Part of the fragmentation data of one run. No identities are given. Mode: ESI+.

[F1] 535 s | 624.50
{"peaks": [[147.049,3],[355.073,3],[366.232,4],[377.752,6],[379.239,4],[420.278,6],[577.378,5],[577.881,5],[585.334,5],[586.382,8],[586.885,8],[590.382,4],[596.358,5],[597.366,6],[598.393,7],[600.315,4],[601.313,4],[605.359,5],[605.861,5],[606.355,6],[606.853,3],[607.393,9],[607.731,8],[608.063,6],[608.383,8],[610.182,6],[613.398,9],[613.732,6],[614.063,4],[614.399,4],[615.285,100],[616.288,36],[616.395,6],[616.854,5],[617.286,25],[618.289,6]]}

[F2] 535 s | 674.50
{"peaks": [[120.082,87],[253.122,100],[254.124,20],[497.204,23],[610.753,50],[611.252,65],[632.913,27],[633.414,30],[641.918,50],[642.418,45],[642.920,24],[644.414,28],[644.751,23],[650.419,23],[650.754,20],[652.411,44],[652.905,25],[653.416,29],[654.375,28],[654.766,21],[657.380,27],[659.313,50],[661.397,23],[663.273,89],[663.775,96],[664.277,35],[671.889,21],[672.394,24]]}

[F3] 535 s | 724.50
{"peaks": [[433.287,5],[688.446,19],[688.946,17],[689.445,8],[697.451,32],[697.951,26],[698.453,17],[698.955,6],[699.437,6],[699.937,6],[700.436,4],[701.230,5],[701.403,19],[701.732,4],[702.406,7],[703.418,4],[707.424,7],[707.923,5],[708.438,10],[708.946,8],[709.467,23],[710.467,12],[711.456,4],[714.441,5],[715.115,4],[715.443,6],[716.432,9],[716.932,8],[717.372,100],[718.374,40],[718.792,9],[719.130,5],[719.399,22],[719.934,7],[720.422,10]]}

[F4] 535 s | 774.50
{"peaks": [[488.821,14],[743.979,63],[744.481,66],[744.981,35],[745.478,16],[750.463,33],[751.462,18],[752.475,21],[752.987,99],[753.489,100],[753.991,48],[754.486,30],[754.979,22],[755.479,24],[756.473,13],[761.397,70],[761.483,20],[761.821,21],[762.154,18],[762.408,28],[762.479,12],[762.960,13],[763.442,33],[763.975,30],[764.289,15],[764.475,30],[764.978,12],[765.439,86],[765.981,15],[766.451,44],[767.450,23],[769.476,13],[769.977,17],[771.965,19],[772.471,24],[772.974,15]]}

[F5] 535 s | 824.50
{"peaks": [[798.498,17],[799.517,58],[800.018,54],[800.516,34],[801.007,19],[801.402,17],[801.494,15],[802.481,11],[803.494,10],[804.494,12],[805.491,13],[807.215,11],[807.490,16],[808.520,100],[809.022,90],[809.523,60],[810.021,25],[810.510,17],[810.995,14],[811.500,14],[815.508,10],[816.495,11],[817.506,13],[818.493,25],[818.997,21],[819.506,33],[820.009,25],[820.529,50],[821.528,35],[822.010,12],[822.517,15]]}

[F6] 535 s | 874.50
{"peaks": [[692.256,9],[820.526,6],[838.550,17],[839.543,9],[852.524,8],[853.283,6],[853.519,13],[853.783,6],[854.510,6],[855.051,20],[855.551,21],[856.048,12],[856.536,10],[857.039,5],[857.337,45],[858.337,23],[858.537,7],[859.336,9],[860.532,100],[861.534,55],[862.532,20],[863.536,13],[864.055,30],[864.557,32],[865.056,19],[865.549,11],[866.045,7],[866.542,7],[867.533,6],[868.481,9],[872.207,6],[872.542,11]]}

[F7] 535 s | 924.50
{"peaks": [[900.553,18],[902.011,35],[902.511,43],[903.016,39],[903.543,20],[904.471,100],[905.224,16],[905.474,57],[905.564,17],[906.505,36],[907.501,15],[908.559,24],[909.554,26],[909.896,16],[910.230,15],[910.580,55],[911.079,49],[911.569,45],[912.071,20],[912.557,23],[913.552,17],[914.565,17],[914.894,22],[915.231,19],[915.562,23],[916.551,20],[918.566,23],[919.586,89],[920.090,83],[920.588,61],[921.084,22],[921.562,24]]}

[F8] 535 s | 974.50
{"peaks": [[789.269,5],[806.293,7],[931.606,5],[932.603,5],[933.600,5],[949.614,20],[950.607,25],[951.063,5],[951.614,11],[951.923,6],[952.255,7],[952.598,7],[953.576,5],[957.269,4],[957.552,9],[958.045,5],[958.555,5],[959.579,5],[960.577,4],[961.597,6],[963.561,4],[964.454,15],[965.469,5],[965.581,4],[966.114,6],[966.613,10],[967.112,5],[967.603,8],[970.577,6],[971.378,100],[971.598,76],[972.383,44],[972.603,54]]}

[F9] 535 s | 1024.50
{"peaks": [[989.610,20],[994.590,18],[995.106,20],[1000.598,19],[1001.594,35],[1001.930,17],[1002.573,25],[1003.591,18],[1005.095,57],[1005.583,75],[1006.077,59],[1006.599,32],[1007.641,31],[1008.651,24],[1009.329,100],[1010.326,60],[1011.327,40],[1011.608,26],[1011.957,18],[1013.082,29],[1013.575,41],[1014.076,29],[1014.508,37],[1014.590,22],[1014.998,22],[1015.395,96],[1016.396,50],[1017.389,33],[1018.612,17],[1019.590,17],[1020.613,18],[1020.966,23],[1021.288,30],[1021.612,39],[1022.244,22],[1022.607,23]]}

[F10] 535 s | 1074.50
{"peaks": [[1042.668,24],[1043.667,14],[1050.644,15],[1051.484,17],[1051.971,14],[1052.630,30],[1052.770,17],[1053.016,32],[1053.145,21],[1053.275,47],[1053.524,46],[1053.631,18],[1053.772,22],[1054.289,17],[1054.574,24],[1056.628,16],[1057.651,15],[1059.611,17],[1060.680,100],[1061.127,30],[1061.671,81],[1062.131,14],[1062.652,49],[1063.008,34],[1063.276,57],[1063.533,62],[1063.772,47],[1064.024,39],[1064.279,20],[1066.999,17],[1068.607,21],[1069.109,22],[1069.629,23],[1070.456,17],[1070.625,15],[1071.445,17]]}

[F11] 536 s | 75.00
{"peaks": [[51.023,3],[53.002,4],[53.039,3],[58.996,3],[59.049,100],[60.045,9],[60.078,4],[61.035,15],[69.045,15],[70.065,5],[72.047,4],[72.077,6]]}

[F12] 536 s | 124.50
{"peaks": [[55.056,5],[56.048,6],[58.066,61],[59.050,36],[59.072,13],[60.046,5],[61.032,4],[65.039,23],[66.041,4],[67.056,6],[68.054,5],[69.071,9],[70.065,12],[72.081,10],[73.066,8],[77.039,10],[78.036,9],[83.056,7],[84.043,4],[84.959,5],[91.054,6],[93.059,9],[103.056,5],[107.066,6],[108.082,6],[109.012,9],[114.069,5],[114.097,6],[116.068,10],[118.088,100],[119.096,11],[120.046,6],[120.085,7],[121.029,15],[121.090,23],[122.091,8]]}

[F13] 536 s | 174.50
{"peaks": [[55.055,15],[65.040,19],[67.054,15],[77.040,14],[81.070,17],[84.960,27],[91.053,14],[93.058,52],[105.070,16],[107.052,23],[115.050,21],[117.064,16],[119.049,16],[124.077,44],[130.091,17],[131.085,30],[132.084,15],[133.068,17],[135.044,49],[135.103,23],[143.074,28],[144.082,21],[145.061,15],[146.067,15],[149.026,75],[156.082,20],[157.087,26],[158.097,30],[161.097,19],[162.113,100],[163.039,21],[164.088,30],[165.125,19],[166.091,55],[170.097,24],[171.135,14]]}

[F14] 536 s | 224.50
{"peaks": [[79.053,5],[91.053,7],[93.068,7],[105.068,6],[119.049,6],[119.085,6],[121.065,5],[129.069,5],[130.071,3],[133.064,7],[141.001,4],[147.044,7],[147.080,12],[148.086,4],[149.023,21],[151.036,4],[159.064,8],[161.058,5],[165.054,26],[175.073,8],[177.054,5],[177.127,4],[179.070,87],[180.075,8],[193.085,100],[194.088,14],[203.061,4],[203.139,4],[205.160,14],[206.165,5],[207.101,3],[207.162,3],[217.108,4],[219.178,5],[220.183,8],[221.081,19]]}

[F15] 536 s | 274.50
{"peaks": [[85.027,4],[121.028,3],[149.022,100],[150.025,11],[165.051,5],[179.069,18],[180.071,4],[193.085,19],[205.086,6],[221.078,8],[239.091,52],[240.096,10],[260.186,12],[261.076,5],[261.191,3],[270.281,3]]}

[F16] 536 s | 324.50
{"peaks": [[89.059,31],[112.894,30],[119.082,20],[120.079,33],[133.085,64],[134.094,18],[136.080,18],[152.069,32],[155.089,20],[161.091,23],[164.070,37],[177.110,25],[187.085,23],[197.930,23],[212.106,19],[221.135,22],[226.078,35],[239.068,24],[241.101,45],[256.096,39],[271.166,22],[283.105,64],[284.097,25],[301.121,100],[302.105,80],[304.158,23],[307.166,30],[310.177,23],[312.245,21],[313.156,23],[317.044,28],[317.112,44],[318.194,39],[319.139,27],[320.166,19],[321.130,45]]}

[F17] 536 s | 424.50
{"peaks": [[86.059,26],[143.087,7],[150.090,12],[176.106,17],[198.138,24],[202.122,9],[209.129,8],[213.134,7],[221.132,7],[225.163,9],[235.140,8],[241.165,19],[242.151,17],[255.160,31],[261.160,10],[283.193,14],[283.693,7],[287.174,12],[297.685,15],[310.216,16],[313.187,8],[368.246,10],[395.272,7],[399.262,10],[407.229,7],[410.772,100],[411.274,57],[411.773,27],[414.225,12],[415.251,10],[416.253,11],[419.778,42],[420.277,23],[421.237,16],[421.768,8],[422.262,11]]}

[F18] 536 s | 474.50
{"peaks": [[86.060,16],[147.066,6],[211.147,11],[221.085,6],[235.147,7],[242.155,9],[254.176,13],[255.162,22],[261.159,11],[268.170,18],[287.178,12],[296.202,48],[296.702,20],[297.690,16],[310.698,23],[311.198,10],[313.195,6],[341.018,14],[353.225,6],[372.231,5],[423.777,12],[424.282,7],[429.092,10],[443.286,9],[445.125,15],[446.126,7],[453.213,8],[457.279,10],[459.295,9],[461.304,6],[465.273,8],[466.307,100],[466.809,71],[467.310,26],[467.810,7]]}

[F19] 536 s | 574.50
{"peaks": [[86.061,12],[145.068,16],[147.048,79],[148.049,15],[189.095,14],[191.075,37],[235.101,17],[255.163,13],[268.171,9],[279.126,11],[310.697,19],[322.217,35],[322.719,18],[323.705,17],[336.712,10],[364.743,41],[365.243,21],[366.231,19],[379.238,18],[428.947,11],[534.847,10],[541.305,100],[542.310,41],[543.307,15],[550.327,18],[551.325,12],[552.826,13],[553.326,11],[555.283,22],[560.812,10],[561.315,10],[570.367,30],[570.702,29],[571.035,10],[571.258,56],[572.253,18]]}

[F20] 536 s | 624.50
{"peaks": [[147.048,14],[191.074,6],[310.695,4],[355.072,4],[377.750,7],[378.253,4],[379.238,5],[420.279,5],[577.376,5],[577.874,4],[585.333,20],[586.370,11],[586.880,6],[587.348,4],[596.353,6],[596.848,4],[598.393,6],[605.360,6],[605.858,5],[606.358,5],[607.392,8],[607.728,9],[608.059,7],[608.380,8],[608.862,4],[610.184,4],[611.186,4],[613.392,9],[613.726,8],[614.065,5],[615.283,100],[616.287,37],[616.416,4],[616.848,5],[617.289,21],[618.284,5]]}

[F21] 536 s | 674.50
{"peaks": [[120.082,30],[253.120,33],[497.204,9],[610.751,17],[611.250,20],[632.913,15],[633.412,11],[641.918,20],[642.418,21],[642.919,8],[644.412,12],[644.750,11],[650.418,10],[650.752,9],[652.412,16],[652.904,10],[653.413,11],[654.378,10],[655.272,8],[657.380,9],[659.312,100],[660.315,35],[661.312,18],[663.271,33],[663.773,30],[664.274,12],[671.888,10],[672.389,10]]}

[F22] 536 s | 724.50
{"peaks": [[433.286,5],[688.444,22],[688.946,19],[689.446,10],[697.449,31],[697.951,34],[698.453,17],[698.954,6],[699.436,8],[699.936,6],[701.226,6],[701.398,18],[702.405,8],[703.419,5],[707.421,10],[707.921,7],[708.436,11],[708.941,8],[709.462,22],[710.452,13],[711.450,4],[714.447,5],[715.111,6],[715.443,6],[716.427,10],[716.931,9],[717.370,100],[718.375,37],[718.794,9],[719.123,7],[719.406,26],[719.938,6],[720.429,9]]}

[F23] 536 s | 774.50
{"peaks": [[488.816,6],[743.974,30],[744.477,34],[744.977,17],[745.477,8],[750.456,11],[751.462,8],[752.137,5],[752.464,9],[752.982,48],[753.482,47],[753.984,30],[754.482,13],[754.972,7],[755.473,12],[755.809,6],[756.143,5],[756.468,8],[761.393,100],[761.821,13],[762.146,9],[762.397,37],[762.953,7],[763.414,25],[763.974,11],[764.472,13],[764.974,6],[765.436,35],[765.977,6],[766.443,17],[767.437,7],[768.451,6],[769.973,5],[771.958,10],[772.465,13],[772.978,8]]}

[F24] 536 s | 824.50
{"peaks": [[798.493,12],[798.842,10],[799.514,58],[800.015,59],[800.515,38],[801.005,19],[801.391,19],[801.494,14],[802.480,12],[803.494,11],[804.490,13],[805.489,10],[806.492,11],[807.495,16],[808.515,100],[809.020,86],[809.517,57],[810.026,20],[810.511,21],[811.003,15],[811.500,13],[813.492,10],[814.485,10],[817.498,10],[818.497,19],[818.994,12],[819.504,30],[820.001,26],[820.530,42],[821.011,12],[821.518,36],[821.765,10],[822.519,17]]}

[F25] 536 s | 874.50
{"peaks": [[675.233,7],[692.258,13],[820.530,11],[838.549,28],[839.542,19],[840.536,7],[850.533,7],[853.277,7],[853.527,11],[853.785,7],[854.522,7],[855.049,24],[855.545,28],[856.048,18],[856.534,15],[857.036,8],[857.336,70],[858.340,37],[859.341,12],[859.526,7],[860.528,100],[861.532,52],[862.528,21],[863.536,16],[864.054,41],[864.552,44],[865.056,28],[865.549,15],[866.039,8],[866.537,9],[867.525,8],[872.551,8],[872.876,8]]}

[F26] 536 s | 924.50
{"peaks": [[900.544,21],[901.246,19],[902.017,33],[902.507,44],[903.015,36],[903.535,30],[904.475,93],[905.474,49],[906.060,23],[907.544,17],[908.542,18],[909.281,19],[909.557,37],[909.897,21],[910.232,25],[910.567,71],[911.077,49],[911.576,40],[912.065,34],[912.563,21],[913.551,17],[914.899,16],[915.242,25],[915.561,30],[916.544,20],[917.252,22],[917.555,20],[918.570,18],[919.059,18],[919.585,94],[920.085,100],[920.583,65],[921.079,27],[921.565,26],[922.058,19],[922.562,26]]}

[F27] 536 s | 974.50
{"peaks": [[789.263,5],[806.289,7],[807.293,4],[931.600,7],[932.588,6],[933.590,4],[946.578,5],[946.923,4],[947.577,4],[949.613,21],[950.610,23],[951.053,5],[951.595,11],[951.921,6],[952.251,5],[952.583,8],[956.593,4],[957.264,4],[957.549,10],[958.053,7],[958.540,8],[959.569,5],[960.580,4],[961.092,4],[961.592,4],[964.453,11],[965.448,7],[966.106,6],[966.611,9],[967.121,4],[967.595,7],[970.577,4],[971.372,100],[971.593,82],[972.374,47],[972.600,65]]}

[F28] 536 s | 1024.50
{"peaks": [[989.272,20],[989.614,26],[993.602,23],[994.082,21],[994.595,26],[995.109,21],[1001.594,33],[1002.594,28],[1003.589,20],[1004.598,24],[1005.089,58],[1005.585,88],[1006.084,62],[1006.592,32],[1007.679,20],[1009.321,100],[1010.331,57],[1010.955,18],[1011.324,40],[1011.616,20],[1013.090,33],[1013.580,48],[1014.087,26],[1014.583,29],[1014.991,31],[1015.394,76],[1015.973,19],[1016.382,47],[1016.624,28],[1017.622,18],[1018.606,21],[1020.606,18],[1020.968,21],[1021.298,18],[1021.629,33],[1022.600,24]]}

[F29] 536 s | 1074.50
{"peaks": [[926.342,15],[1042.654,24],[1043.669,18],[1050.639,16],[1051.474,12],[1052.630,19],[1052.772,12],[1053.010,26],[1053.142,25],[1053.268,47],[1053.520,30],[1053.609,17],[1053.777,14],[1054.608,15],[1054.956,13],[1055.618,17],[1058.290,12],[1059.291,16],[1060.678,100],[1061.123,37],[1061.673,72],[1062.130,14],[1062.671,35],[1063.010,23],[1063.282,35],[1063.527,46],[1063.776,32],[1064.023,32],[1064.275,22],[1067.510,14],[1068.003,13],[1068.603,28],[1069.103,12],[1069.267,14],[1069.619,15],[1070.442,14]]}

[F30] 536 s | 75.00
{"peaks": [[53.004,11],[53.039,5],[55.053,3],[56.047,7],[59.049,100],[60.043,10],[60.078,8],[61.036,11],[65.039,3],[69.046,12],[70.067,3]]}

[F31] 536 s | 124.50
{"peaks": [[55.054,8],[57.066,6],[58.065,64],[59.048,36],[59.073,30],[60.048,5],[61.036,7],[65.040,17],[70.065,22],[72.079,17],[72.936,4],[73.064,20],[77.039,12],[79.055,8],[81.070,6],[82.070,4],[83.056,11],[84.045,9],[84.081,8],[90.049,5],[91.053,15],[93.046,13],[99.042,6],[100.075,7],[101.065,8],[108.078,9],[109.009,5],[109.087,4],[114.069,4],[114.092,7],[118.086,100],[119.090,10],[120.045,4],[120.080,5],[121.030,18],[122.094,10]]}

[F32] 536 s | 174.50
{"peaks": [[65.039,23],[67.052,21],[69.068,22],[70.063,26],[73.063,25],[77.038,26],[81.070,21],[84.959,33],[91.055,33],[93.059,42],[105.068,50],[107.046,26],[118.073,25],[120.079,21],[121.091,23],[124.073,73],[125.060,21],[133.065,22],[135.045,35],[135.102,29],[141.955,21],[144.075,28],[149.021,100],[150.024,29],[156.081,35],[157.093,30],[158.100,23],[159.071,23],[162.110,97],[163.036,23],[164.142,21],[165.051,23],[166.084,66],[167.088,24],[168.068,23],[170.095,45]]}

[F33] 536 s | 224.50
{"peaks": [[55.018,4],[77.039,7],[79.055,4],[91.054,10],[93.071,8],[105.071,4],[117.070,4],[119.049,8],[119.086,4],[121.065,4],[129.068,6],[133.065,11],[135.077,4],[147.045,6],[147.078,10],[149.023,14],[149.094,3],[151.039,4],[159.067,6],[161.064,4],[165.055,25],[173.092,3],[175.077,6],[178.062,5],[179.070,93],[180.072,9],[193.086,100],[194.089,15],[195.091,4],[203.060,4],[205.159,13],[217.103,4],[219.173,4],[220.182,6],[221.081,22],[222.083,4]]}

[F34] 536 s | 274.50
{"peaks": [[85.028,5],[121.030,4],[149.024,100],[150.027,8],[165.056,3],[179.071,18],[193.087,16],[205.086,7],[221.082,6],[239.093,48],[240.096,11],[260.187,9],[261.073,4],[261.193,3],[270.280,3]]}

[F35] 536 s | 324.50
{"peaks": [[87.045,26],[89.059,42],[112.898,24],[120.083,26],[133.088,65],[147.052,29],[177.115,38],[189.066,23],[197.073,25],[197.927,21],[199.128,20],[224.106,21],[226.076,23],[240.088,28],[241.102,73],[252.010,20],[255.117,21],[256.101,32],[257.093,22],[263.074,22],[265.186,25],[283.111,74],[283.179,28],[284.117,27],[299.223,29],[301.066,23],[301.127,100],[302.107,53],[303.131,26],[305.165,40],[313.157,45],[315.169,20],[318.190,32],[319.104,27],[321.140,41],[321.905,21]]}

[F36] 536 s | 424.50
{"peaks": [[86.061,37],[120.080,10],[124.077,10],[176.108,21],[198.138,27],[202.124,14],[207.033,14],[221.129,18],[225.164,14],[235.144,12],[241.169,16],[242.153,15],[249.118,10],[255.162,37],[261.157,18],[283.190,15],[287.176,15],[295.101,11],[297.690,14],[310.213,14],[313.188,12],[341.020,11],[368.247,10],[395.268,13],[399.257,16],[407.222,10],[410.771,100],[411.272,72],[411.775,21],[414.231,11],[415.246,10],[416.253,15],[419.778,47],[420.276,36],[421.237,18],[422.260,14]]}

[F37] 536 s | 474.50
{"peaks": [[86.058,17],[120.079,8],[147.065,10],[150.090,9],[176.106,10],[202.121,9],[211.146,17],[235.143,10],[242.153,15],[254.175,25],[255.160,35],[261.160,17],[268.168,23],[287.173,14],[296.201,55],[296.703,22],[297.687,16],[298.189,8],[310.696,30],[311.197,15],[313.193,10],[336.231,9],[341.017,17],[369.127,8],[424.278,8],[429.089,13],[443.285,13],[445.123,13],[446.127,11],[453.212,10],[457.284,10],[459.289,8],[465.271,9],[466.305,100],[466.806,63],[467.307,26]]}

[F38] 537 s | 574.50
{"peaks": [[145.069,16],[147.049,78],[148.051,16],[189.095,10],[191.075,32],[235.101,20],[255.162,14],[279.128,14],[297.689,12],[310.697,21],[322.218,31],[322.718,18],[323.706,16],[364.743,46],[365.245,24],[366.233,16],[379.238,19],[379.743,10],[457.285,10],[499.262,10],[541.308,100],[542.314,36],[543.312,16],[550.325,20],[551.336,11],[552.828,11],[555.285,16],[560.816,14],[561.314,19],[564.359,11],[569.309,10],[570.368,24],[570.706,32],[571.041,15],[571.260,42],[572.260,15]]}

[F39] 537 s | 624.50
{"peaks": [[145.068,7],[147.047,32],[148.048,7],[189.094,5],[191.073,17],[235.100,11],[279.129,6],[377.750,9],[379.237,5],[420.276,5],[543.283,6],[577.369,7],[585.331,47],[586.345,23],[586.878,9],[587.338,7],[596.351,7],[598.384,7],[605.355,7],[605.858,8],[606.357,6],[607.386,12],[607.725,13],[608.058,8],[608.377,13],[610.185,6],[613.392,13],[613.729,10],[614.059,6],[614.393,6],[615.281,100],[616.287,37],[616.397,7],[616.846,7],[617.280,25],[618.279,5]]}

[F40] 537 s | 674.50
{"peaks": [[120.081,14],[253.120,15],[497.201,4],[610.749,6],[611.247,8],[632.909,5],[633.410,5],[641.913,8],[642.415,8],[642.915,4],[644.410,5],[644.747,5],[645.084,4],[650.417,4],[650.754,5],[652.405,7],[652.904,3],[653.409,5],[654.381,5],[654.753,4],[659.307,100],[660.311,31],[661.309,18],[662.315,5],[663.270,15],[663.770,12],[664.272,6],[671.884,4],[672.386,5]]}

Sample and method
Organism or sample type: Homo sapiens
Instrument: TripleTOF 5600+
Method: SWATH positive mode
Material: serum
Clinical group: NASH without carcinoma
Dataset: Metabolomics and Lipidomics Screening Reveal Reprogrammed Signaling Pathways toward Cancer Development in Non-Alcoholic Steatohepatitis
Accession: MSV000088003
